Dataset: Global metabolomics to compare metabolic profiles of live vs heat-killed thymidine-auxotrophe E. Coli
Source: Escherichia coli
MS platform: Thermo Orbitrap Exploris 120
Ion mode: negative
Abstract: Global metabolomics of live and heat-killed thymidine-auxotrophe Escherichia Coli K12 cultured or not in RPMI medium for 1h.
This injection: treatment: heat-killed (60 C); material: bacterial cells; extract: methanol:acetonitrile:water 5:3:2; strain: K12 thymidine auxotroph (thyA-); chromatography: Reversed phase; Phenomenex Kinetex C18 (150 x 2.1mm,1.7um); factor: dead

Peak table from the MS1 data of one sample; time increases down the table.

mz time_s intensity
539.326 134 4.0e5
93.021 134 3.2e5
548.424 134 2.7e5
528.255 134 2.5e5
167.837 134 2.1e5
753.648 134 2.0e5
367.273 134 1.9e5
348.203 134 1.9e5
237.098 134 1.8e5
612.404 134 5.8e5
381.195 134 5.5e5
521.397 134 5.4e5
403.325 134 4.8e5
132.868 134 4.4e5
585.528 134 4.2e5
305.186 134 3.6e5
491.360 134 3.2e5
654.360 134 3.0e5
522.391 134 2.9e5
463.265 134 2.5e5
421.299 134 2.4e5
92.928 134 1.8e5
595.371 134 1.8e5
427.190 134 1.8e5
91.305 134 1.7e5
427.182 135 7.0e5
469.293 135 5.7e5
343.268 135 4.5e5
363.185 135 4.0e5
780.592 135 3.0e5
112.999 135 1.7e5
448.239 135 1.7e5
307.205 135 3.1e5
516.391 135 1.8e5
596.348 135 1.7e5
197.155 135 4.6e5
551.363 135 2.8e5
527.451 135 2.3e5
821.546 135 2.1e5
421.156 135 1.9e5
479.224 135 1.7e5
604.462 135 4.2e5
429.214 135 3.6e5
461.349 135 2.9e5
436.242 135 2.6e5
65.014 135 2.4e5
91.316 135 2.0e5
257.212 135 1.9e5
751.642 135 1.8e5
293.180 136 2.0e5
93.824 136 1.6e5
938.671 136 1.5e5
703.599 136 6.9e5
611.384 136 6.3e5
677.449 136 4.3e5
341.270 136 3.2e5
450.759 136 2.6e5
519.258 136 2.4e5
480.120 136 1.8e5
510.263 136 1.3e5
115.040 136 1.3e5
389.288 136 5.0e5
422.151 136 3.7e5
161.022 136 3.3e5
663.424 136 2.7e5
613.032 136 1.8e5
545.238 136 1.6e5
365.249 137 4.2e5
284.268 137 2.9e5
515.450 137 6.5e5
703.591 137 5.4e5
614.358 137 4.4e5
125.900 137 2.2e5
89.024 137 2.2e5
588.988 137 2.1e5
80.002 137 1.8e5
72.993 137 1.6e5
887.570 137 7.1e5
412.172 137 2.9e5
736.622 137 2.7e5
138.890 137 2.0e5
427.190 137 2.0e5
351.231 137 1.7e5
437.128 137 6.7e5
578.219 137 6.1e5
281.249 137 4.1e5
563.229 137 3.0e5
642.576 137 2.4e5
248.973 137 2.2e5
101.024 137 2.1e5
415.080 137 1.9e5
119.574 137 1.4e5
112.986 138 4.8e5
75.284 138 3.2e5
691.455 138 2.6e5
418.174 138 1.8e5
507.191 138 1.7e5
233.155 138 4.4e5
413.083 138 4.0e5
677.530 138 2.1e5
689.579 138 1.9e5
475.392 138 1.6e5
96.020 138 1.0e5
118.927 138 5.4e5
123.902 138 5.1e5
734.615 138 1.8e5
87.009 138 2.9e5
404.141 138 1.5e5
551.158 138 1.4e5
127.341 138 1.3e5
369.268 139 5.1e5
277.184 139 4.8e5
717.472 139 3.9e5
165.019 139 3.2e5
579.222 139 2.5e5
135.971 139 1.9e5
463.265 139 1.5e5
406.307 139 1.5e5
426.189 139 5.2e5
510.237 139 4.1e5
419.133 139 2.1e5
673.563 139 1.8e5
297.153 139 6.3e5
417.172 139 6.3e5
365.249 139 4.1e5
735.482 139 3.3e5
66.010 139 2.9e5
933.586 139 2.7e5
330.292 139 2.2e5
723.616 139 2.0e5
147.019 139 1.9e5
113.070 139 1.4e5
305.216 139 1.3e5
481.302 139 5.2e5
425.071 139 4.7e5
519.258 139 3.0e5
110.976 139 2.1e5
88.004 139 1.5e5
136.027 139 1.2e5
604.959 140 6.3e5
365.280 140 4.6e5
435.164 140 4.2e5
381.241 140 4.0e5
326.188 140 3.6e5
312.172 140 3.4e5
341.188 140 2.5e5
125.899 140 2.1e5
293.180 140 1.9e5
450.263 140 1.8e5
187.098 140 1.6e5
715.511 140 1.5e5
118.016 140 1.1e5
343.177 140 6.8e5
399.252 140 6.4e5
419.169 140 3.1e5
509.386 140 2.5e5
606.956 140 2.5e5
518.263 140 2.3e5
595.372 140 2.2e5
480.119 140 1.8e5
147.959 140 1.4e5
378.301 140 1.4e5
625.213 140 1.1e5
94.981 140 2.2e5
445.265 140 1.6e5
149.995 140 1.4e5
273.075 140 1.3e5
84.009 141 3.3e5
171.103 141 2.0e5
470.287 141 1.9e5
248.582 141 2.6e5
554.850 141 6.7e5
681.544 141 3.6e5
567.356 141 2.9e5
91.317 141 2.7e5
340.203 141 2.2e5
737.625 141 1.7e5
736.486 141 1.5e5
344.170 141 6.9e5
365.249 141 6.0e5
413.231 141 4.3e5
611.329 141 3.2e5
730.539 141 2.7e5
541.842 141 2.5e5
492.192 141 2.4e5
642.575 141 1.8e5
581.401 141 1.7e5
761.497 141 1.6e5
661.376 141 1.2e5
185.028 142 3.8e5
83.025 142 2.1e5
538.250 142 2.0e5
159.939 142 1.5e5
127.341 142 1.4e5
561.437 142 1.4e5
80.002 142 1.2e5
411.234 142 6.1e5
416.214 142 1.4e5
669.298 142 1.3e5
205.160 142 5.7e5
